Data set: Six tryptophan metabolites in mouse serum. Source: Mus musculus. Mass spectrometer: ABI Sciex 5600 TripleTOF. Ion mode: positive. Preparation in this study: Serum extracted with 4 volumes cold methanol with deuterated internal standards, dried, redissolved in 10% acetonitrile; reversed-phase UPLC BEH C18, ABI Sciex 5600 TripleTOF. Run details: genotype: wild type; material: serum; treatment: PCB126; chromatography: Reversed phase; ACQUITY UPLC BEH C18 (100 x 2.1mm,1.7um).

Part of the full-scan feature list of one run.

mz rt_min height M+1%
334.2820 15.13 1.6e3 -
359.2039 15.13 1.3e3 -
353.1571 15.13 1.1e3 -
470.3301 15.13 1.1e3 -
441.2089 15.13 1.0e3 -
662.4357 15.13 9.4e2 -
312.3254 15.13 9.0e2 -
645.4614 15.13 8.9e2 -
329.1934 15.13 8.9e2 -
584.4046 15.13 8.5e2 -
417.2448 15.13 8.5e2 -
822.5563 15.13 6.9e2 -
528.3729 15.13 6.6e2 -
184.0579 15.13 6.5e2 -
241.1048 15.13 6.2e2 -
412.2901 15.13 5.8e2 -
370.3542 15.13 5.5e2 -
395.2641 15.13 5.4e2 -
316.1826 15.13 5.4e2 -
115.9633 15.13 5.2e2 -
667.4773 15.13 4.9e2 -
632.3926 15.13 4.9e2 -
128.9598 15.13 4.3e2 -
186.2212 15.13 3.8e2 -
140.0676 15.13 3.2e2 -
327.2504 15.17 1.3e3 -
717.4510 15.17 8.1e2 -
319.1613 15.17 6.9e2 -
600.4355 15.17 5.8e2 -
460.7973 15.17 5.3e2 -
90.5065 15.17 4.8e2 -
685.4672 15.17 3.8e2 -
410.2782 15.21 4.5e2 -
78.9986 15.21 3.3e2 -
395.2205 15.21 3.3e2 -
902.5372 15.25 1.6e3 -
124.9637 15.25 1.5e3 -
401.2152 15.25 6.5e2 -
571.3592 15.25 5.5e2 -
437.2675 15.25 4.7e2 -
440.3221 15.25 4.6e2 -
627.4302 15.25 4.3e2 -
482.4040 15.25 3.5e2 -
592.2629 15.25 3.4e2 -
145.9541 15.25 3.3e2 -
471.3377 15.25 3.2e2 -
634.4510 15.29 1.5e3 -
678.4771 15.29 1.1e3 -
377.2680 15.29 9.5e2 -
354.2457 15.29 4.8e2 -
85.9403 15.29 4.4e2 -
392.2874 15.29 4.2e2 -
324.2045 15.29 3.8e2 -
227.0889 15.29 3.2e2 -
271.1162 15.29 3.1e2 -
323.7089 15.29 3.1e2 -
141.9586 15.29 2.9e2 -
99.9686 15.29 2.9e2 -
116.0700 15.29 2.4e2 -
157.0831 15.29 2.0e2 -
546.4002 15.33 1.9e3 38
590.4242 15.33 1.7e3 39
562.8644 15.33 6.9e2 94
494.3220 15.33 6.7e2 -
495.3233 15.33 4.7e2 -
502.3732 15.37 1.8e3 37
414.3204 15.37 1.5e3 -
507.3293 15.37 1.5e3 -
370.2950 15.37 1.2e3 -
371.2038 15.37 3.5e2 -
332.6965 15.37 2.7e2 -
385.3457 15.40 1.5e3 -
427.3231 15.40 8.6e2 -
626.4298 15.40 3.6e2 -
313.1437 15.40 3.1e2 -
674.4400 15.44 1.8e3 -
636.4221 15.44 1.1e3 -
383.3310 15.44 8.9e2 -
592.4326 15.44 8.7e2 -
347.2599 15.44 8.7e2 -
384.3382 15.44 8.7e2 -
182.9611 15.44 8.2e2 -
299.1466 15.44 6.2e2 -
515.3394 15.44 5.3e2 -
399.3186 15.44 4.4e2 -
575.3927 15.48 1.0e3 -
367.3359 15.48 8.9e2 -
438.3769 15.48 7.0e2 -
476.3053 15.48 5.3e2 -
623.4535 15.48 5.2e2 -
273.6736 15.52 1.3e3 -
500.3790 15.52 7.4e2 -
209.1901 15.52 6.4e2 -
888.5530 15.52 5.8e2 -
474.4666 15.52 3.9e2 -
443.3349 15.56 1.6e3 -
542.3918 15.56 1.4e3 -
646.2791 15.56 1.3e3 -
542.3223 15.56 1.2e3 -
608.3194 15.56 1.2e3 -
368.2669 15.56 1.2e3 -
98.9609 15.56 1.1e3 -
884.5305 15.56 9.8e2 -
357.1888 15.56 8.9e2 -
704.4516 15.56 8.8e2 -
243.1203 15.56 8.6e2 -
305.2415 15.60 1.8e3 -
324.2903 15.60 1.8e3 -
335.1263 15.60 1.8e3 -
259.2060 15.60 1.8e3 -
329.7723 15.60 1.7e3 -
475.2873 15.60 1.7e3 -
718.4557 15.60 1.6e3 -
425.3116 15.60 1.4e3 -
337.2322 15.60 1.4e3 -
610.4698 15.60 1.3e3 -
459.2561 15.60 1.3e3 -
810.5391 15.60 1.2e3 -
395.2163 15.60 1.2e3 -
487.2789 15.60 9.7e2 -
790.5594 15.60 9.2e2 -
569.3881 15.60 8.7e2 -
442.3371 15.60 7.9e2 -
344.2290 15.60 7.7e2 -
171.1380 15.60 7.0e2 -
226.1808 15.60 5.5e2 -
297.2421 15.64 1.8e3 -
351.2389 15.64 1.7e3 -
846.5556 15.64 1.7e3 -
620.4403 15.64 1.6e3 -
281.2483 15.64 1.6e3 -
337.1832 15.64 1.6e3 -
924.5217 15.64 1.6e3 -
319.2247 15.64 1.6e3 -
199.1692 15.64 1.6e3 -
227.2013 15.64 1.5e3 -
342.1848 15.64 1.5e3 -
373.2195 15.64 1.4e3 -
701.5591 15.64 1.4e3 -
460.2390 15.64 1.4e3 -
447.2935 15.64 1.3e3 -
343.2215 15.64 1.2e3 -
880.5538 15.64 1.1e3 -
402.2939 15.64 1.0e3 -
396.2593 15.64 9.8e2 -
266.1725 15.64 9.8e2 -
241.2165 15.64 9.5e2 -
842.5257 15.64 9.5e2 -
377.2166 15.64 8.3e2 -
601.4374 15.64 8.0e2 -
412.2873 15.64 7.5e2 -
860.5431 15.64 7.2e2 -
299.2576 15.64 6.4e2 -
354.1867 15.68 1.8e3 -
267.2652 15.68 1.7e3 -
599.4303 15.68 1.6e3 -
900.5290 15.68 1.6e3 -
904.5506 15.68 1.4e3 -
903.5471 15.68 1.2e3 -
279.2297 15.68 1.2e3 -
309.2278 15.68 1.2e3 -
868.5325 15.68 1.1e3 -
362.2361 15.68 9.7e2 -
386.3485 15.68 8.9e2 -
467.3183 15.68 8.7e2 -
336.1751 15.68 8.1e2 -
367.2155 15.68 7.5e2 -
828.5344 15.68 7.1e2 -
353.3196 15.68 6.9e2 -
195.1019 15.68 5.6e2 -
387.2338 15.72 1.1e3 -
399.2492 15.72 6.9e2 -
393.2986 15.72 6.5e2 -
470.3346 15.72 6.0e2 -
250.1777 15.76 1.6e3 -
341.2673 15.76 1.3e3 -
738.4319 15.76 1.2e3 57
392.2268 15.76 8.1e2 -
389.3021 15.76 7.1e2 -
473.3438 15.80 1.2e3 -
359.2050 15.80 7.7e2 -
323.2247 15.80 6.1e2 -
380.3371 15.84 1.5e3 -
552.3950 15.84 1.1e3 -
363.3120 15.84 8.6e2 -
646.2829 15.88 1.5e3 -
313.1612 15.88 9.0e2 -
424.2964 15.88 5.6e2 -
619.2954 15.92 1.8e3 -
465.3162 15.92 1.7e3 -
810.5116 15.92 1.4e3 -
544.8478 15.92 1.4e3 -
627.3031 15.92 1.1e3 -
289.1508 15.96 1.6e3 -
541.3967 15.96 1.6e3 -
592.3430 15.96 1.4e3 -
826.4874 15.96 1.3e3 -
295.1883 16.00 1.6e3 -
564.3247 16.00 1.3e3 -
440.2828 16.00 4.6e2 -
